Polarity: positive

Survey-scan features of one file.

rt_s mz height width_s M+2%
984 448.385 6.7e1 12 -
984 354.296 6.0e1 5 -
984 934.717 5.7e1 6 -
984 409.358 5.5e1 13 -
984 593.490 4.6e1 3 -
984 405.320 3.5e1 4 -
984 423.356 1.0e2 6 -
984 537.509 1.0e2 5 -
984 480.442 9.7e1 4 -
984 479.430 9.5e1 10 -
984 521.481 8.3e1 5 -
984 511.494 6.3e1 6 -
984 419.348 6.1e1 5 -
984 897.609 5.7e1 7 -
984 635.621 5.2e1 5 -
984 500.407 4.6e1 4 -
984 102.093 4.5e1 10 -
984 941.634 4.5e1 5 -
985 618.590 1.1e2 8 -
985 450.403 1.1e2 5 -
985 615.498 1.0e2 7 -
985 584.499 9.9e1 14 -
985 473.368 9.1e1 21 -
985 616.580 7.9e1 5 -
985 273.169 7.6e1 12 -
985 397.345 6.9e1 6 -
985 650.663 6.9e1 7 -
985 399.313 6.8e1 2 -
985 619.601 6.5e1 3 -
985 790.602 5.9e1 11 -
985 890.691 5.8e1 7 -
985 457.358 5.7e1 3 -
985 561.421 4.8e1 4 -
985 484.498 4.0e1 11 -
985 570.593 3.2e1 5 -
985 490.346 2.9e1 2 -
985 685.536 9.9e1 7 -
985 582.595 9.2e1 15 -
985 519.464 8.7e1 23 -
985 411.360 8.6e1 25 -
985 507.456 8.1e1 4 -
985 585.492 8.0e1 17 -
985 640.566 6.9e1 12 -
985 415.304 6.7e1 12 -
985 419.339 6.6e1 13 -
985 429.320 6.5e1 5 -
985 674.508 5.2e1 4 -
985 470.461 4.8e1 3 -
985 494.813 2.9e1 4 -
986 532.479 9.2e1 8 -
986 644.613 6.4e1 12 -
986 846.660 6.4e1 7 -
986 217.106 6.1e1 14 -
986 434.372 5.5e1 7 -
986 659.529 8.3e1 5 -
986 599.513 8.3e1 3 -
986 703.557 7.9e1 3 -
986 664.674 5.8e1 5 -
986 553.442 5.4e1 9 -
986 420.359 5.3e1 5 -
986 381.328 4.7e1 7 -
986 883.634 4.1e1 4 -
986 403.308 3.9e1 4 -
987 557.464 1.1e2 9 -
987 491.424 9.0e1 5 -
987 598.514 7.5e1 4 -
987 853.574 5.7e1 7 -
987 672.653 4.5e1 6 -
987 681.563 3.6e1 3 -
987 215.124 3.5e1 6 -
987 743.602 3.5e1 8 -
987 816.646 2.9e1 4 -
987 380.327 9.1e1 13 -
987 543.451 8.5e1 5 -
987 394.347 7.6e1 34 -
987 624.635 6.4e1 5 -
987 611.522 6.0e1 3 -
987 674.658 5.1e1 6 -
987 338.348 3.9e1 11 -
987 541.564 3.3e1 9 -
988 477.411 9.4e1 9 -
988 526.537 8.3e1 34 -
988 802.628 8.1e1 7 -
988 561.503 7.9e1 3 -
988 501.411 7.8e1 13 -
988 662.656 7.6e1 11 -
988 553.558 7.2e1 8 -
988 474.393 5.1e1 4 -
988 389.287 4.7e1 15 -
988 804.631 3.4e1 4 -
988 608.599 1.1e2 5 -
988 574.530 1.1e2 24 -
988 568.578 1.0e2 11 -
988 273.170 8.1e1 17 -
988 515.422 7.5e1 8 -
988 433.353 5.8e1 15 -
988 747.576 5.5e1 6 -
988 791.613 5.3e1 5 -
988 498.509 5.2e1 8 -
988 772.614 3.9e1 3 -
